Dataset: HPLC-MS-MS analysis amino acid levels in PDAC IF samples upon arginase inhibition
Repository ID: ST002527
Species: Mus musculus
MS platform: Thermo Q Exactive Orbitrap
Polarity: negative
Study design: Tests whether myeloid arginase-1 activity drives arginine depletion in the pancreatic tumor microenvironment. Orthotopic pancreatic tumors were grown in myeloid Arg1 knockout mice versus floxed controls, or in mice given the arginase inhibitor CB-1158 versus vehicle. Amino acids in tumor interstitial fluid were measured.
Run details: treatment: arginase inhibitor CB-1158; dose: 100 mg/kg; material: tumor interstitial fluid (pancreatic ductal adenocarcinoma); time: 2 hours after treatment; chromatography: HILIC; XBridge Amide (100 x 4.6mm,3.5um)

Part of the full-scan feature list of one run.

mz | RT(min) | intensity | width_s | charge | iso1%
253.093 | 7.93 | 3.1e5 | 14 | - | -
281.997 | 7.93 | 2.4e5 | 14 | - | -
173.057 | 7.93 | 2.1e5 | 10 | - | -
316.035 | 7.93 | 1.9e5 | 11 | - | -
123.366 | 7.93 | 1.8e5 | 6 | - | -
499.051 | 7.93 | 1.7e5 | 7 | - | -
124.653 | 7.93 | 1.7e5 | 6 | - | -
106.981 | 7.93 | 1.6e5 | 6 | - | -
193.072 | 7.93 | 1.4e5 | 13 | - | -
304.034 | 7.93 | 1.3e5 | 9 | - | -
313.035 | 7.93 | 1.1e5 | 7 | - | -
191.995 | 7.93 | 1.0e5 | 13 | - | -
132.030 | 7.93 | 9.5e4 | 17 | - | -
127.040 | 7.93 | 6.2e4 | 66 | - | -
191.068 | 7.93 | 5.7e4 | 7 | - | -
287.052 | 7.95 | 7.1e5 | 8 | 1 | 9
88.994 | 7.95 | 3.6e5 | 10 | - | -
163.025 | 7.95 | 2.9e5 | 19 | - | -
89.015 | 7.95 | 2.9e5 | 11 | - | -
334.082 | 7.95 | 2.2e5 | 9 | - | -
374.037 | 7.95 | 1.6e5 | 8 | - | -
134.028 | 7.95 | 1.5e5 | 13 | - | -
124.292 | 7.95 | 9.1e4 | 13 | - | -
81.953 | 7.95 | 6.8e4 | 8 | - | -
236.021 | 7.95 | 4.7e4 | 11 | - | -
124.044 | 7.98 | 7.7e5 | 10 | - | -
221.984 | 7.98 | 7.1e5 | 17 | 1 | 5
131.046 | 7.98 | 6.6e5 | 10 | - | -
124.022 | 7.98 | 4.9e5 | 9 | - | -
89.034 | 7.98 | 2.8e5 | 14 | - | -
92.035 | 7.98 | 2.3e5 | 37 | - | -
273.000 | 7.98 | 9.5e4 | 13 | - | -
293.069 | 7.98 | 8.4e4 | 6 | - | -
158.939 | 7.98 | 8.1e4 | 23 | - | -
124.651 | 7.98 | 7.5e4 | 13 | - | -
159.103 | 7.98 | 6.9e4 | 27 | - | -
295.085 | 7.98 | 6.7e4 | 7 | - | -
396.019 | 7.98 | 6.4e4 | 11 | - | -
304.236 | 7.98 | 4.3e4 | 21 | - | -
89.048 | 8.00 | 3.1e5 | 33 | - | -
181.029 | 8.00 | 1.9e5 | 10 | - | -
123.989 | 8.00 | 1.1e5 | 14 | - | -
207.969 | 8.00 | 8.6e4 | 13 | - | -
247.040 | 8.00 | 8.3e4 | 20 | - | -
139.051 | 8.00 | 8.2e4 | 23 | - | -
411.994 | 8.00 | 7.9e4 | 10 | - | -
123.723 | 8.00 | 7.4e4 | 10 | - | -
297.244 | 8.00 | 6.6e4 | 38 | - | -
60.020 | 8.00 | 3.5e4 | 7 | - | -
271.103 | 8.02 | 2.3e5 | 11 | - | -
119.976 | 8.02 | 1.9e5 | 13 | - | -
325.095 | 8.02 | 1.0e5 | 7 | - | -
123.977 | 8.02 | 7.5e4 | 14 | - | -
189.040 | 8.02 | 5.7e4 | 7 | - | -
254.034 | 8.02 | 5.5e4 | 17 | - | -
128.053 | 8.02 | 4.0e4 | 16 | - | -
89.056 | 8.05 | 3.9e5 | 43 | - | -
173.082 | 8.05 | 3.8e5 | 9 | - | -
128.072 | 8.05 | 2.6e5 | 14 | - | -
317.109 | 8.05 | 2.1e5 | 9 | - | -
285.083 | 8.05 | 1.7e5 | 11 | - | -
259.130 | 8.05 | 1.5e5 | 11 | - | -
160.912 | 8.05 | 1.5e5 | 16 | - | -
244.067 | 8.05 | 1.3e5 | 6 | - | -
175.061 | 8.05 | 1.2e5 | 27 | - | -
433.975 | 8.05 | 7.4e4 | 16 | - | -
125.900 | 8.05 | 6.9e4 | 7 | - | -
449.948 | 8.05 | 5.2e4 | 10 | - | -
88.851 | 8.05 | 5.0e4 | 21 | - | -
135.025 | 8.07 | 3.1e5 | 13 | - | -
323.079 | 8.07 | 1.9e5 | 10 | - | -
369.121 | 8.07 | 1.5e5 | 11 | - | -
156.912 | 8.07 | 1.3e5 | 30 | - | -
241.093 | 8.07 | 1.2e5 | 10 | - | -
135.072 | 8.07 | 1.2e5 | 11 | - | -
196.059 | 8.07 | 1.1e5 | 10 | - | -
212.033 | 8.07 | 9.5e4 | 7 | - | -
364.092 | 8.07 | 9.5e4 | 13 | - | -
202.073 | 8.07 | 8.6e4 | 9 | - | -
149.995 | 8.07 | 7.1e4 | 10 | - | -
322.083 | 8.07 | 6.5e4 | 17 | - | -
199.937 | 8.07 | 6.3e4 | 7 | - | -
227.077 | 8.07 | 6.2e4 | 7 | - | -
115.053 | 8.07 | 5.8e4 | 10 | - | -
218.047 | 8.07 | 4.6e4 | 7 | - | -
100.004 | 8.07 | 4.4e4 | 13 | - | -
368.125 | 8.07 | 3.7e4 | 7 | - | -
92.928 | 8.10 | 1.8e5 | 23 | - | -
181.966 | 8.10 | 1.8e5 | 10 | - | -
94.925 | 8.10 | 1.4e5 | 14 | - | -
223.020 | 8.10 | 1.3e5 | 27 | - | -
143.021 | 8.10 | 1.1e5 | 63 | - | -
327.057 | 8.10 | 7.9e4 | 9 | - | -
144.046 | 8.10 | 6.7e4 | 44 | - | -
294.120 | 8.12 | 5.1e5 | 10 | - | -
159.030 | 8.12 | 4.8e5 | 10 | - | -
300.133 | 8.12 | 3.3e5 | 7 | - | -
353.096 | 8.12 | 1.6e5 | 10 | - | -
254.968 | 8.12 | 9.2e4 | 16 | - | -
292.036 | 8.12 | 7.8e4 | 13 | - | -
217.013 | 8.12 | 7.2e4 | 16 | - | -
275.054 | 8.14 | 4.4e5 | 16 | - | -
219.034 | 8.14 | 2.8e5 | 16 | - | -
89.015 | 8.14 | 2.2e5 | 7 | - | -
159.066 | 8.14 | 2.1e5 | 21 | - | -
255.072 | 8.14 | 1.8e5 | 14 | - | -
214.948 | 8.14 | 1.6e5 | 7 | - | -
302.149 | 8.14 | 1.1e5 | 11 | - | -
138.093 | 8.14 | 1.1e5 | 49 | - | -
105.046 | 8.14 | 1.1e5 | 86 | - | -
267.072 | 8.14 | 9.5e4 | 17 | - | -
119.073 | 8.14 | 8.6e4 | 17 | - | -
179.030 | 8.14 | 8.3e4 | 14 | - | -
370.158 | 8.14 | 7.6e4 | 11 | - | -
131.084 | 8.14 | 6.4e4 | 9 | - | -
269.212 | 8.14 | 5.9e4 | 51 | - | -
187.061 | 8.14 | 5.6e4 | 21 | - | -
215.151 | 8.17 | 1.6e5 | 17 | - | -
224.023 | 8.17 | 1.0e5 | 7 | - | -
135.088 | 8.17 | 8.6e4 | 11 | - | -
290.088 | 8.17 | 7.0e4 | 13 | - | -
101.061 | 8.17 | 6.2e4 | 8 | - | -
203.093 | 8.17 | 5.3e4 | 19 | - | -
146.983 | 8.17 | 4.7e4 | 16 | - | -
217.149 | 8.17 | 4.7e4 | 12 | - | -
155.046 | 8.17 | 3.7e4 | 39 | - | -
125.024 | 8.19 | 7.6e5 | 14 | - | -
89.022 | 8.19 | 6.9e5 | 44 | - | -
95.014 | 8.19 | 4.3e5 | 14 | - | -
321.081 | 8.19 | 4.0e5 | 14 | - | -
408.145 | 8.19 | 3.7e5 | 11 | - | -
89.034 | 8.19 | 2.9e5 | 6 | - | -
281.249 | 8.19 | 2.8e5 | 89 | 1 | 19
107.035 | 8.19 | 1.9e5 | 13 | - | -
89.113 | 8.19 | 1.9e5 | 13 | - | -
264.058 | 8.19 | 1.7e5 | 11 | - | -
169.008 | 8.19 | 1.6e5 | 10 | - | -
98.007 | 8.19 | 1.4e5 | 13 | - | -
179.307 | 8.19 | 1.3e5 | 10 | - | -
88.936 | 8.19 | 1.3e5 | 14 | - | -
283.030 | 8.19 | 1.3e5 | 16 | - | -
116.929 | 8.19 | 1.2e5 | 33 | - | -
310.151 | 8.19 | 9.0e4 | 16 | - | -
178.804 | 8.19 | 8.9e4 | 12 | - | -
135.048 | 8.19 | 7.1e4 | 10 | - | -
280.237 | 8.19 | 6.7e4 | 19 | - | -
463.094 | 8.19 | 5.4e4 | 8 | - | -
192.959 | 8.19 | 4.8e4 | 27 | - | -
339.053 | 8.19 | 4.8e4 | 10 | - | -
161.055 | 8.19 | 4.7e4 | 10 | - | -
419.329 | 8.19 | 4.1e4 | 29 | - | -
89.028 | 8.21 | 7.0e5 | 16 | - | -
366.110 | 8.21 | 5.3e5 | 14 | - | -
347.085 | 8.21 | 5.2e5 | 8 | 1 | 16
222.062 | 8.21 | 4.4e5 | 14 | - | -
88.994 | 8.21 | 3.1e5 | 20 | - | -
371.084 | 8.21 | 3.0e5 | 16 | 1 | 15
168.019 | 8.21 | 2.8e5 | 8 | - | -
335.050 | 8.21 | 2.5e5 | 8 | - | -
217.019 | 8.21 | 1.6e5 | 14 | - | -
172.958 | 8.21 | 1.5e5 | 37 | - | -
277.051 | 8.21 | 1.4e5 | 16 | - | -
217.021 | 8.21 | 1.4e5 | 13 | - | -
139.026 | 8.21 | 1.4e5 | 10 | - | -
97.029 | 8.21 | 1.3e5 | 16 | - | -
222.111 | 8.21 | 1.2e5 | 8 | - | -
296.135 | 8.21 | 1.1e5 | 16 | - | -
277.033 | 8.21 | 1.1e5 | 17 | - | -
419.058 | 8.21 | 8.3e4 | 13 | - | -
317.168 | 8.21 | 7.8e4 | 10 | - | -
304.083 | 8.21 | 7.1e4 | 9 | - | -
334.121 | 8.21 | 5.5e4 | 13 | - | -
180.088 | 8.21 | 5.1e4 | 29 | - | -
320.997 | 8.21 | 5.0e4 | 17 | - | -
389.094 | 8.21 | 4.8e4 | 10 | - | -
326.058 | 8.21 | 4.6e4 | 10 | - | -
359.120 | 8.24 | 7.8e5 | 13 | 1 | 9
209.031 | 8.24 | 4.6e5 | 16 | - | -
309.083 | 8.24 | 4.0e5 | 10 | 1 | 30
102.056 | 8.24 | 3.8e5 | 17 | - | -
89.035 | 8.24 | 2.3e5 | 19 | - | -
120.012 | 8.24 | 1.9e5 | 23 | - | -
205.053 | 8.24 | 1.2e5 | 17 | - | -
183.016 | 8.24 | 9.7e4 | 6 | - | -
264.998 | 8.24 | 7.6e4 | 6 | - | -
435.032 | 8.24 | 7.1e4 | 14 | - | -
81.035 | 8.24 | 6.9e4 | 12 | - | -
171.078 | 8.24 | 6.0e4 | 27 | - | -
119.000 | 8.24 | 5.7e4 | 14 | - | -
214.701 | 8.24 | 5.7e4 | 12 | - | -
337.055 | 8.26 | 7.0e5 | 14 | - | -
145.014 | 8.26 | 5.4e5 | 16 | - | -
83.014 | 8.26 | 3.3e5 | 13 | - | -
99.045 | 8.26 | 1.8e5 | 17 | - | -
341.109 | 8.26 | 1.2e5 | 9 | - | -
175.025 | 8.26 | 8.3e4 | 7 | - | -
261.059 | 8.26 | 8.1e4 | 16 | - | -
158.995 | 8.26 | 7.7e4 | 29 | - | -
152.986 | 8.26 | 7.3e4 | 7 | - | -
178.072 | 8.26 | 7.0e4 | 17 | - | -
297.244 | 8.26 | 6.3e4 | 66 | - | -
251.077 | 8.26 | 5.5e4 | 16 | - | -
100.987 | 8.26 | 5.2e4 | 16 | - | -
217.117 | 8.26 | 5.0e4 | 13 | - | -
101.062 | 8.26 | 4.7e4 | 16 | - | -
61.020 | 8.26 | 4.5e4 | 24 | - | -
157.087 | 8.26 | 4.4e4 | 52 | - | -
127.999 | 8.26 | 3.7e4 | 12 | - | -
238.093 | 8.29 | 7.6e5 | 13 | 1 | 11
221.067 | 8.29 | 6.3e5 | 20 | - | -
89.022 | 8.29 | 5.7e5 | 46 | - | -
207.051 | 8.29 | 2.8e5 | 24 | - | -
218.067 | 8.29 | 1.9e5 | 7 | - | -
214.950 | 8.29 | 1.3e5 | 10 | - | -
300.076 | 8.29 | 1.2e5 | 9 | - | -
134.944 | 8.29 | 1.2e5 | 23 | - | -
187.109 | 8.29 | 9.7e4 | 13 | - | -
197.022 | 8.29 | 8.2e4 | 17 | - | -
286.060 | 8.29 | 7.4e4 | 19 | - | -
178.076 | 8.29 | 6.1e4 | 7 | - | -
166.984 | 8.29 | 5.7e4 | 10 | - | -
295.067 | 8.31 | 6.1e5 | 9 | 1 | 10
132.946 | 8.31 | 3.6e5 | 23 | - | -
156.998 | 8.31 | 8.6e4 | 22 | - | -
108.902 | 8.31 | 7.5e4 | 27 | - | -
313.010 | 8.31 | 7.4e4 | 7 | - | -
203.056 | 8.31 | 6.3e4 | 14 | - | -
224.078 | 8.31 | 5.8e4 | 10 | - | -
173.046 | 8.31 | 5.3e4 | 24 | - | -
129.073 | 8.31 | 4.9e4 | 10 | - | -
309.102 | 8.31 | 4.5e4 | 12 | - | -
196.995 | 8.31 | 4.1e4 | 9 | - | -
140.035 | 8.31 | 3.9e4 | 12 | - | -
110.899 | 8.34 | 6.3e4 | 22 | - | -
212.981 | 8.34 | 5.6e4 | 7 | - | -
86.025 | 8.34 | 3.4e4 | 23 | - | -
89.006 | 8.34 | 3.4e4 | 16 | - | -
197.007 | 8.36 | 8.2e4 | 10 | - | -
94.981 | 8.36 | 7.4e4 | 50 | - | -
226.013 | 8.36 | 5.8e4 | 6 | - | -
254.015 | 8.36 | 5.7e4 | 10 | - | -
159.077 | 8.36 | 4.8e4 | 16 | - | -
226.996 | 8.38 | 7.5e5 | 14 | 1 | 9
188.057 | 8.38 | 5.3e5 | 10 | 1 | 10
288.076 | 8.38 | 2.8e5 | 10 | - | -
375.115 | 8.38 | 1.3e5 | 10 | - | -
141.011 | 8.38 | 1.0e5 | 24 | - | -
149.995 | 8.38 | 6.9e4 | 32 | - | -
190.016 | 8.38 | 6.4e4 | 7 | - | -
116.432 | 8.38 | 4.3e4 | 6 | - | -
86.000 | 8.38 | 4.1e4 | 14 | - | -
142.041 | 8.38 | 3.9e4 | 16 | - | -
141.079 | 8.38 | 3.8e4 | 20 | - | -
308.099 | 8.41 | 3.1e5 | 20 | - | -
123.902 | 8.41 | 2.5e5 | 19 | - | -
207.015 | 8.41 | 1.7e5 | 12 | - | -
89.044 | 8.41 | 1.5e5 | 4 | - | -
89.036 | 8.41 | 1.3e5 | 13 | - | -
156.001 | 8.41 | 1.1e5 | 37 | - | -
135.971 | 8.41 | 9.9e4 | 26 | - | -
126.905 | 8.41 | 9.0e4 | 27 | - | -
210.983 | 8.41 | 9.0e4 | 10 | - | -
208.935 | 8.41 | 8.3e4 | 14 | - | -
136.991 | 8.41 | 7.5e4 | 46 | - | -
145.087 | 8.41 | 4.0e4 | 10 | - | -
80.975 | 8.41 | 3.9e4 | 13 | - | -
172.986 | 8.41 | 3.6e4 | 10 | - | -
141.062 | 8.41 | 3.5e4 | 13 | - | -
128.005 | 8.41 | 3.0e4 | 9 | - | -
117.015 | 8.43 | 7.9e5 | 7 | - | -
297.083 | 8.43 | 5.4e5 | 12 | 1 | 13
160.062 | 8.43 | 4.0e5 | 19 | - | -
88.993 | 8.43 | 3.0e5 | 21 | - | -
208.986 | 8.43 | 2.8e5 | 26 | - | -
257.043 | 8.43 | 1.7e5 | 12 | - | -
158.912 | 8.43 | 1.7e5 | 42 | - | -
132.868 | 8.43 | 1.2e5 | 37 | - | -
110.008 | 8.43 | 7.1e4 | 14 | - | -
127.898 | 8.43 | 4.4e4 | 14 | - | -
140.955 | 8.43 | 4.1e4 | 24 | - | -
103.004 | 8.46 | 8.4e5 | 19 | - | -
89.033 | 8.46 | 1.2e5 | 7 | - | -
63.962 | 8.46 | 1.1e5 | 13 | - | -
199.023 | 8.46 | 1.1e5 | 9 | - | -
174.978 | 8.46 | 6.0e4 | 7 | - | -
73.006 | 8.46 | 4.2e4 | 7 | - | -
309.046 | 8.48 | 3.3e5 | 11 | - | -
186.017 | 8.48 | 3.1e5 | 13 | - | -
173.093 | 8.48 | 3.0e5 | 13 | - | -
132.067 | 8.48 | 1.6e5 | 36 | - | -
291.036 | 8.48 | 1.3e5 | 9 | - | -
206.103 | 8.48 | 1.1e5 | 13 | - | -
268.104 | 8.48 | 9.4e4 | 14 | - | -
257.028 | 8.48 | 8.9e4 | 9 | - | -
248.973 | 8.48 | 8.7e4 | 50 | - | -
190.025 | 8.48 | 7.4e4 | 13 | - | -
241.085 | 8.48 | 6.1e4 | 29 | - | -
136.892 | 8.48 | 5.2e4 | 30 | - | -
246.030 | 8.48 | 4.4e4 | 13 | - | -
201.997 | 8.48 | 4.1e4 | 6 | - | -
310.115 | 8.48 | 4.1e4 | 13 | - | -
212.054 | 8.48 | 4.0e4 | 10 | - | -
250.130 | 8.48 | 3.4e4 | 7 | - | -
227.005 | 8.48 | 3.3e4 | 20 | - | -
94.052 | 8.48 | 2.8e4 | 9 | - | -
146.082 | 8.50 | 8.3e5 | 13 | 1 | 6
170.044 | 8.50 | 5.2e5 | 13 | - | -
89.037 | 8.50 | 1.6e5 | 17 | - | -
196.075 | 8.50 | 1.6e5 | 13 | - | -
365.136 | 8.50 | 8.9e4 | 11 | - | -
249.145 | 8.50 | 6.5e4 | 9 | - | -
88.049 | 8.50 | 6.2e4 | 11 | - | -
257.066 | 8.50 | 6.0e4 | 7 | - | -
121.033 | 8.50 | 5.9e4 | 14 | - | -
148.062 | 8.50 | 4.8e4 | 29 | - | -
117.280 | 8.50 | 4.5e4 | 9 | - | -
91.051 | 8.50 | 4.5e4 | 56 | - | -
318.097 | 8.50 | 3.5e4 | 7 | - | -
140.972 | 8.50 | 3.1e4 | 14 | - | -
89.002 | 8.53 | 2.5e5 | 30 | - | -
117.055 | 8.53 | 2.4e5 | 11 | - | -
125.900 | 8.53 | 9.6e4 | 30 | - | -
130.057 | 8.53 | 9.5e4 | 6 | - | -
184.028 | 8.53 | 8.3e4 | 11 | - | -
117.037 | 8.53 | 6.2e4 | 14 | - | -
198.072 | 8.53 | 4.9e4 | 10 | - | -
241.092 | 8.53 | 4.6e4 | 9 | - | -
94.030 | 8.53 | 3.3e4 | 20 | - | -
116.986 | 8.55 | 2.9e5 | 14 | - | -
291.168 | 8.55 | 2.4e5 | 10 | - | -
283.114 | 8.55 | 1.6e5 | 10 | - | -
310.126 | 8.55 | 1.2e5 | 13 | - | -
134.865 | 8.55 | 8.1e4 | 21 | - | -
123.056 | 8.55 | 7.3e4 | 16 | - | -
167.878 | 8.55 | 6.9e4 | 34 | - | -
261.073 | 8.55 | 6.0e4 | 6 | - | -
138.988 | 8.55 | 5.6e4 | 23 | - | -
226.012 | 8.55 | 4.9e4 | 7 | - | -
119.073 | 8.55 | 3.2e4 | 14 | - | -
212.065 | 8.57 | 4.5e5 | 13 | - | -
228.039 | 8.57 | 3.1e5 | 13 | - | -
261.132 | 8.57 | 2.7e5 | 10 | - | -
166.039 | 8.57 | 2.6e5 | 11 | - | -
299.088 | 8.57 | 1.7e5 | 10 | - | -
188.021 | 8.57 | 1.7e5 | 14 | - | -
131.059 | 8.57 | 1.4e5 | 11 | - | -
91.044 | 8.57 | 1.4e5 | 13 | - | -
203.995 | 8.57 | 1.0e5 | 13 | - | -
297.108 | 8.57 | 6.6e4 | 9 | - | -
118.015 | 8.57 | 5.7e4 | 13 | - | -
120.017 | 8.57 | 3.4e4 | 32 | - | -
142.999 | 8.60 | 3.5e5 | 21 | - | -
88.063 | 8.60 | 1.5e5 | 16 | - | -
118.098 | 8.60 | 1.1e5 | 11 | - | -
168.036 | 8.60 | 1.1e5 | 8 | - | -
123.112 | 8.60 | 9.9e4 | 11 | - | -
118.085 | 8.60 | 8.2e4 | 11 | - | -
123.098 | 8.60 | 7.4e4 | 11 | - | -
249.120 | 8.60 | 7.1e4 | 7 | - | -
123.009 | 8.60 | 6.8e4 | 23 | - | -
88.046 | 8.60 | 6.5e4 | 11 | - | -
292.087 | 8.60 | 6.5e4 | 7 | - | -
226.050 | 8.60 | 4.8e4 | 10 | - | -
124.066 | 8.60 | 4.2e4 | 7 | - | -
288.051 | 8.60 | 4.1e4 | 10 | - | -
297.027 | 8.60 | 3.7e4 | 6 | - | -
166.044 | 8.60 | 3.5e4 | 6 | - | -
217.049 | 8.60 | 3.5e4 | 6 | - | -
92.080 | 8.60 | 3.2e4 | 9 | - | -
303.125 | 8.62 | 6.9e5 | 9 | 1 | 6
88.044 | 8.62 | 3.1e5 | 9 | - | -
96.970 | 8.62 | 2.6e5 | 16 | - | -
75.013 | 8.62 | 2.0e5 | 11 | - | -
310.078 | 8.62 | 1.6e5 | 7 | - | -
264.101 | 8.62 | 1.5e5 | 7 | - | -
88.045 | 8.62 | 1.1e5 | 13 | - | -
256.086 | 8.62 | 1.1e5 | 7 | - | -
315.088 | 8.62 | 9.6e4 | 7 | - | -
137.036 | 8.62 | 9.6e4 | 37 | - | -
98.967 | 8.62 | 9.3e4 | 11 | - | -
276.113 | 8.62 | 9.2e4 | 7 | - | -
271.102 | 8.62 | 9.2e4 | 8 | - | -
287.076 | 8.62 | 9.2e4 | 10 | - | -
261.096 | 8.62 | 8.9e4 | 6 | - | -
219.050 | 8.62 | 8.0e4 | 6 | - | -
214.039 | 8.62 | 6.9e4 | 9 | - | -
254.131 | 8.62 | 6.7e4 | 6 | - | -
166.088 | 8.62 | 5.4e4 | 7 | - | -
196.994 | 8.62 | 4.9e4 | 11 | - | -
288.120 | 8.62 | 4.9e4 | 7 | - | -
157.124 | 8.62 | 4.0e4 | 21 | - | -
243.062 | 8.62 | 3.4e4 | 13 | - | -
387.165 | 8.65 | 6.8e5 | 7 | 1 | 13
72.009 | 8.65 | 3.9e5 | 10 | - | -
177.041 | 8.65 | 2.0e5 | 36 | - | -
122.064 | 8.65 | 1.8e5 | 11 | - | -
205.065 | 8.65 | 1.4e5 | 11 | - | -
253.050 | 8.65 | 1.2e5 | 11 | - | -
221.038 | 8.65 | 9.9e4 | 9 | - | -
130.957 | 8.65 | 9.5e4 | 23 | - | -
